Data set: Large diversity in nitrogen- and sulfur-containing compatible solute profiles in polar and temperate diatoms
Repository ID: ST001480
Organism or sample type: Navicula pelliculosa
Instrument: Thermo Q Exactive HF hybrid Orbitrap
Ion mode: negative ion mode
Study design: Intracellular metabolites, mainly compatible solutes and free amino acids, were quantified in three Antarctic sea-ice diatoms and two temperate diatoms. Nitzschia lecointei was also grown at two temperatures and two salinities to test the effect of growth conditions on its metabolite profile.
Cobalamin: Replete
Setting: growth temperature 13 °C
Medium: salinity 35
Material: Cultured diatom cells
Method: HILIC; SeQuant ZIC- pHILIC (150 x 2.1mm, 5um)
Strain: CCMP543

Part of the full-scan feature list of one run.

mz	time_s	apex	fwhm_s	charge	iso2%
166.022	627	6.8e5	14	-	-
61.987	636	3.6e6	9	-	-
106.040	638	4.8e6	9	-	-
60.983	638	1.1e6	16	-	-
76.969	642	2.2e6	30	-	-
95.979	642	9.5e5	12	-	-
94.979	643	1.6e7	35	-	-
172.957	643	3.9e6	16	-	-
61.001	643	1.3e6	30	-	-
154.947	644	1.7e6	16	-	-
131.045	645	1.8e6	10	-	-
95.979	645	8.6e5	16	-	-
60.983	651	1.1e6	15	-	-
61.987	652	3.8e6	20	-	-
88.039	653	8.6e5	14	-	-
188.056	653	8.2e5	10	-	-
145.061	655	8.7e6	12	1	-
127.050	655	8.3e5	11	-	-
107.035	658	1.5e6	13	-	-
132.056	658	1.1e6	12	-	-
91.029	658	8.0e5	4	-	-
60.983	661	1.3e6	24	-	-
60.967	662	1.1e6	5	-	-
61.017	663	7.5e5	5	-	-
357.152	666	1.4e6	11	1	-
211.082	669	5.3e7	13	1	1
274.078	669	2.1e6	16	1	-
247.059	670	1.3e7	4	1	32
193.071	670	9.8e5	14	-	-
233.064	670	8.0e5	11	-	-
431.158	673	1.1e6	17	-	-
102.055	674	1.5e6	5	-	-
60.983	675	1.2e6	8	-	-
317.055	676	3.1e6	11	1	-
106.040	678	6.3e6	4	1	-
107.035	678	1.8e6	4	-	-
83.024	678	1.7e6	5	-	-
109.040	678	1.5e6	5	-	-
132.056	678	9.3e5	4	-	-
65.013	678	9.1e5	7	-	-
145.051	678	7.8e5	4	-	-
128.034	680	4.3e6	15	1	7
358.136	680	2.9e6	11	1	-
146.045	681	2.9e7	15	1	-
102.055	681	3.8e6	15	1	-
60.967	682	7.1e5	16	-	-
346.056	682	6.7e5	24	-	-
247.059	683	3.7e6	4	-	-
249.056	683	1.5e6	4	-	-
61.001	683	1.2e6	43	-	-
114.055	683	1.0e6	4	-	-
291.009	683	6.8e5	6	-	-
60.984	685	8.3e5	8	-	-
61.987	686	3.0e6	23	-	-
60.983	686	1.3e6	28	-	-
60.008	689	1.8e6	440	-	-
318.096	691	1.4e6	13	-	-
61.004	691	1.1e6	5	-	-
60.979	691	7.4e5	4	-	-
171.006	692	2.2e6	11	-	-
80.964	692	7.3e5	225	-	-
214.048	694	7.4e5	9	-	-
107.035	695	1.7e6	6	-	-
132.056	695	1.3e6	7	-	-
109.040	695	1.2e6	5	-	-
145.051	695	7.7e5	6	-	-
132.029	698	5.0e6	13	1	-
60.983	700	1.2e6	10	-	-
145.013	701	1.1e6	11	-	-
121.043	702	1.8e6	6	1	-
171.015	702	6.8e5	10	-	-
117.018	703	1.7e6	11	-	-
83.024	703	1.4e6	5	-	-
147.029	703	8.1e5	14	-	-
60.983	705	1.1e6	6	-	-
172.957	707	7.2e5	31	-	-
60.983	709	1.2e6	8	-	-
60.967	709	8.7e5	6	-	-
65.013	710	7.1e5	4	-	-
61.001	711	1.3e6	30	-	-
106.040	716	6.3e6	8	-	-
132.056	716	9.6e5	8	-	-
145.051	716	8.1e5	4	-	-
61.987	717	3.3e6	18	-	-
61.000	717	1.2e6	15	-	-
60.983	721	1.3e6	10	-	-
165.019	723	1.3e6	16	1	-
145.051	728	7.9e5	4	-	-
193.071	731	3.0e6	12	1	-
61.001	731	1.4e6	33	-	-
60.983	733	1.1e6	12	-	-
65.013	737	7.9e5	5	-	-
83.024	738	1.5e6	12	-	-
109.040	738	1.4e6	14	-	-
133.013	742	1.9e6	16	-	-
65.013	744	1.1e6	5	-	-
90.970	745	9.3e5	71	-	-
61.987	746	3.1e6	6	-	-
60.983	747	1.4e6	8	-	-
65.013	748	7.2e5	4	-	-
120.056	754	8.2e5	3	-	-
107.035	755	2.1e6	5	-	-
132.056	755	1.3e6	5	1	-
145.051	755	7.4e5	5	-	-
130.040	755	7.2e5	4	-	-
131.035	755	7.2e5	3	-	-
121.051	755	7.0e5	4	-	-
74.993	759	1.2e6	125	-	-
60.983	760	1.3e6	16	-	-
61.017	762	7.6e5	7	-	-
60.967	762	6.9e5	11	-	-
106.040	764	7.2e6	5	1	-
83.024	764	2.0e6	7	-	-
109.040	764	2.0e6	7	-	-
132.056	764	1.6e6	5	-	-
145.051	764	1.1e6	4	-	-
91.029	764	1.0e6	7	-	-
65.013	764	1.0e6	4	-	-
92.024	764	8.2e5	4	-	-
68.013	764	7.8e5	7	-	-
105.045	764	7.0e5	5	-	-
107.035	765	2.3e6	4	-	-
90.970	765	1.0e6	35	-	-
130.040	765	7.8e5	5	-	-
118.040	765	7.3e5	5	-	-
121.051	765	7.2e5	8	-	-
120.056	765	7.1e5	5	-	-
61.000	766	1.2e6	31	-	-
259.023	769	6.6e5	21	-	-
116.927	772	7.9e5	98	-	-
61.987	773	2.7e6	32	-	-
241.012	775	8.4e5	11	-	-
131.035	776	7.9e5	7	-	-
118.040	776	6.9e5	4	-	-
98.955	785	2.7e6	8	-	-
60.983	785	1.2e6	29	-	-
90.970	787	7.9e5	19	-	-
145.051	789	9.2e5	9	-	-
83.024	791	1.5e6	9	-	-
140.976	792	2.9e6	9	-	-
301.163	793	7.2e6	12	1	-
95.983	793	1.7e6	8	-	-
61.000	796	1.4e6	21	-	-
61.017	799	9.2e5	14	-	-
60.983	801	1.3e6	8	-	-
96.908	802	9.4e5	3	-	-
60.992	803	6.8e8	728	1	-
97.206	805	1.4e6	13	-	-
96.713	805	1.4e6	13	-	-
61.017	805	6.8e5	10	-	-
106.040	806	7.8e6	8	-	-
107.035	806	2.7e6	8	-	-
176.997	806	2.5e6	8	-	-
97.010	806	1.5e6	9	-	-
79.956	807	7.6e6	14	-	-
216.909	807	4.0e6	19	-	-
176.916	807	3.0e6	13	-	-
97.963	807	2.8e6	16	-	-
100.959	807	7.1e5	10	-	-
96.959	808	1.7e9	16	1	5
194.927	808	2.8e8	14	1	9
97.958	808	1.4e7	15	-	-
314.865	808	6.9e6	15	1	24
195.927	808	4.2e6	14	-	-
174.937	808	1.2e6	30	-	-
81.952	808	9.5e5	10	-	-
330.842	809	2.0e6	14	-	-
292.895	809	1.3e6	10	-	-
95.951	809	7.0e5	12	-	-
96.977	810	2.3e6	15	-	-
83.024	810	2.1e6	5	-	-
97.008	810	1.1e6	10	-	-
65.013	810	9.6e5	8	-	-
61.996	812	1.1e6	727	-	-
96.870	812	7.8e5	15	-	-
60.869	814	6.9e5	12	-	-
128.034	815	7.9e5	21	-	-
61.115	815	7.2e5	5	-	-
61.000	816	1.4e6	63	-	-
106.040	817	7.2e6	15	-	-
136.939	817	1.7e6	28	1	20
109.040	817	1.5e6	16	-	-
216.897	817	1.5e6	23	-	-
145.051	817	9.1e5	6	-	-
131.035	817	7.2e5	5	-	-
148.051	817	7.1e5	4	-	-
118.941	821	1.2e6	20	-	-
60.983	822	1.3e6	10	-	-
61.002	828	1.1e6	7	-	-
60.967	829	8.6e5	6	-	-
88.987	830	1.5e6	16	-	-
106.040	832	4.9e6	5	-	-
191.019	833	7.5e5	9	-	-
60.983	844	1.2e6	10	-	-
194.927	847	2.2e6	5	-	-
90.970	848	1.1e6	30	-	-
60.967	850	1.0e6	9	-	-
83.024	854	1.8e6	15	-	-
82.029	854	7.1e5	10	-	-
60.983	856	1.2e6	18	-	-
194.927	860	3.6e6	7	-	-
60.967	860	8.4e5	7	-	-
61.987	865	2.3e6	59	-	-
106.040	866	7.2e6	5	1	-
83.024	866	2.2e6	4	-	-
107.035	866	1.8e6	7	-	-
91.029	866	1.3e6	5	-	-
65.013	866	9.7e5	4	-	-
145.051	866	9.6e5	4	-	-
68.013	866	9.0e5	4	-	-
148.051	866	7.5e5	4	-	-
92.024	866	6.9e5	4	-	-
136.051	866	6.7e5	4	-	-
96.959	872	3.7e7	4	-	-
98.955	872	1.4e6	4	-	-
90.970	874	1.1e6	25	-	-
132.056	878	1.5e6	9	-	-
131.035	878	7.3e5	10	-	-
148.051	878	7.0e5	6	-	-
61.017	881	8.1e5	4	-	-
61.115	882	7.5e5	31	-	-
65.013	886	7.2e5	10	-	-
107.035	890	3.0e6	4	-	-
109.040	890	2.4e6	4	-	-
145.051	890	1.2e6	5	-	-
136.051	890	8.2e5	4	-	-
163.062	890	7.4e5	4	-	-
61.016	894	7.0e5	8	-	-
60.967	895	8.2e5	7	-	-
61.115	902	6.9e5	7	-	-
60.869	902	6.8e5	14	-	-
60.983	905	1.4e6	29	-	-
131.035	906	9.1e5	4	-	-
118.040	906	7.2e5	4	-	-
121.051	906	7.2e5	7	-	-
120.056	906	6.7e5	4	-	-
61.001	907	1.3e6	35	-	-
68.013	910	8.0e5	10	-	-
136.051	910	6.6e5	4	-	-
62.996	913	7.6e6	728	-	-
116.928	918	1.1e6	119	-	-
60.983	920	1.3e6	10	-	-
61.001	922	1.2e6	9	-	-
94.979	924	2.1e6	19	-	-
65.013	924	7.7e5	10	-	-
61.017	925	8.3e5	4	-	-
209.009	927	6.9e5	12	-	-
80.964	927	6.6e5	175	-	-
61.987	931	2.4e6	60	-	-
60.983	933	1.1e6	12	-	-
90.970	937	1.3e6	72	-	-
145.051	937	1.2e6	4	-	-
131.035	937	6.6e5	4	-	-
61.987	938	2.3e6	38	-	-
60.967	940	8.1e5	23	-	-
61.016	941	7.1e5	5	-	-
94.979	942	1.9e6	25	-	-
61.002	942	9.6e5	5	-	-
91.029	945	9.8e5	10	-	-
106.040	946	8.0e6	6	1	-
107.035	946	2.7e6	6	-	-
83.024	946	2.3e6	5	-	-
109.040	946	2.3e6	5	-	-
65.013	946	1.3e6	4	-	-
145.051	946	1.1e6	6	1	-
92.024	946	9.0e5	5	-	-
136.051	946	8.6e5	5	-	-
68.013	946	8.3e5	5	-	-
148.051	946	7.7e5	5	-	-
82.029	946	7.3e5	4	-	-
66.009	946	7.2e5	8	-	-
105.045	946	6.9e5	7	-	-
134.035	946	6.8e5	6	-	-
122.035	946	6.7e5	7	-	-
121.051	946	6.6e5	8	-	-
132.056	947	1.3e6	7	1	-
131.035	947	8.0e5	7	-	-
60.983	949	1.3e6	8	-	-
61.000	952	1.3e6	22	-	-
74.993	960	1.6e6	144	-	-
60.983	960	1.2e6	9	-	-
60.983	968	8.3e5	6	-	-
68.013	968	8.0e5	7	-	-
60.983	968	1.4e6	15	-	-
60.967	971	8.5e5	7	-	-
96.959	976	1.0e7	4	-	-
107.035	976	2.2e6	16	1	-
121.051	976	6.8e5	5	-	-
60.967	979	9.8e5	5	-	-
61.017	980	7.7e5	17	-	-
94.979	981	1.8e6	36	-	-
61.000	981	1.3e6	29	-	-
60.869	981	6.6e5	9	-	-
60.983	982	1.2e6	23	-	-
65.013	989	1.3e6	4	-	-
96.959	990	3.4e6	32	-	-
61.001	992	1.1e6	26	-	-
90.970	996	1.3e6	50	-	-
91.029	1003	1.5e6	23	-	-
130.040	1003	7.3e5	9	-	-
61.001	1004	1.3e6	7	-	-
60.983	1008	1.1e6	8	-	-
90.970	1014	1.5e6	36	-	-
61.001	1016	1.2e6	7	-	-
60.983	1017	1.2e6	7	-	-
96.959	1022	2.1e6	14	-	-
60.967	1024	1.1e6	4	-	-
60.983	1025	1.2e6	11	-	-
61.001	1030	1.4e6	12	-	-
83.024	1032	2.3e6	4	-	-
68.013	1032	8.5e5	7	-	-
60.983	1035	1.3e6	9	-	-
96.959	1036	2.1e6	14	-	-
107.035	1039	3.3e6	4	-	-
145.051	1039	1.6e6	4	-	-
90.970	1039	1.4e6	31	-	-
131.035	1039	1.1e6	4	-	-
148.051	1039	1.1e6	4	-	-
105.045	1039	8.9e5	4	-	-
163.062	1039	8.8e5	4	-	-
122.035	1039	8.7e5	5	-	-
136.051	1039	8.4e5	4	-	-
120.056	1039	8.2e5	5	-	-
130.040	1039	7.5e5	8	-	-
65.013	1039	7.1e5	7	-	-
134.035	1039	7.0e5	4	-	-
121.051	1039	6.9e5	5	-	-
118.040	1039	6.8e5	7	-	-
65.013	1052	1.1e6	4	-	-
96.959	1053	1.8e6	8	-	-
65.013	1057	7.8e5	6	-	-
60.983	1059	1.2e6	20	-	-
83.024	1064	2.2e6	6	-	-
68.013	1064	8.9e5	6	-	-
80.964	1064	8.0e5	39	-	-
107.035	1065	3.2e6	6	-	-
74.993	1065	1.9e6	99	-	-
65.013	1065	1.8e6	6	-	-
145.051	1065	1.6e6	5	-	-
148.051	1065	9.0e5	6	-	-
131.035	1065	8.9e5	6	-	-
163.062	1065	8.2e5	5	-	-
136.051	1065	7.7e5	6	-	-
92.024	1065	7.7e5	6	-	-
122.035	1065	7.7e5	6	-	-
105.045	1065	7.4e5	14	-	-
134.035	1065	7.3e5	6	-	-
157.051	1065	6.7e5	4	-	-
130.040	1065	6.7e5	17	-	-
60.983	1066	1.3e6	10	-	-
60.008	1067	2.0e6	74	-	-
90.970	1069	1.4e6	14	-	-
61.001	1070	1.1e6	10	-	-
94.979	1072	1.4e6	10	-	-
120.056	1073	8.2e5	13	-	-
60.983	1075	1.2e6	7	-	-
96.959	1076	1.9e6	23	-	-
96.959	1083	1.9e6	6	-	-
83.024	1085	2.2e6	7	-	-
68.013	1085	1.2e6	6	-	-
66.009	1085	7.9e5	4	-	-
82.029	1085	7.7e5	7	-	-
122.035	1085	6.9e5	10	-	-
61.000	1088	1.3e6	31	-	-
96.959	1091	1.8e6	30	-	-
60.967	1092	8.2e5	8	-	-
60.983	1096	1.2e6	24	-	-
60.967	1099	7.4e5	8	-	-
145.051	1099	1.3e6	7	-	-
130.040	1099	8.8e5	6	-	-
163.062	1099	8.6e5	11	-	-
118.040	1099	8.2e5	4	-	-
134.035	1099	7.5e5	11	-	-
120.056	1099	7.4e5	14	-	-
65.013	1100	7.7e5	8	-	-
60.983	1105	1.2e6	8	-	-
94.979	1106	1.5e6	26	-	-
90.970	1106	1.5e6	21	-	-
156.012	1108	8.9e6	727	-	-
61.001	1111	1.3e6	55	-	-
60.967	1111	1.1e6	4	-	-
61.016	1111	6.6e5	19	-	-
65.013	1114	1.3e6	4	-	-
148.051	1114	8.0e5	6	-	-
61.017	1117	7.0e5	5	-	-
96.959	1118	1.7e6	17	-	-
65.013	1123	1.2e6	6	-	-
68.013	1123	8.6e5	6	-	-
92.024	1123	8.0e5	6	-	-
60.983	1125	1.3e6	16	-	-
94.979	1127	1.5e6	26	-	-
131.082	1130	1.8e6	28	1	-
173.104	1134	6.1e6	29	-	-
109.040	1134	2.2e6	16	-	-
83.024	1134	2.1e6	11	-	-
65.013	1134	1.2e6	5	-	-
145.051	1134	1.2e6	8	-	-
60.967	1134	9.4e5	9	-	-
163.062	1134	7.1e5	16	-	-
122.035	1134	6.7e5	16	-	-
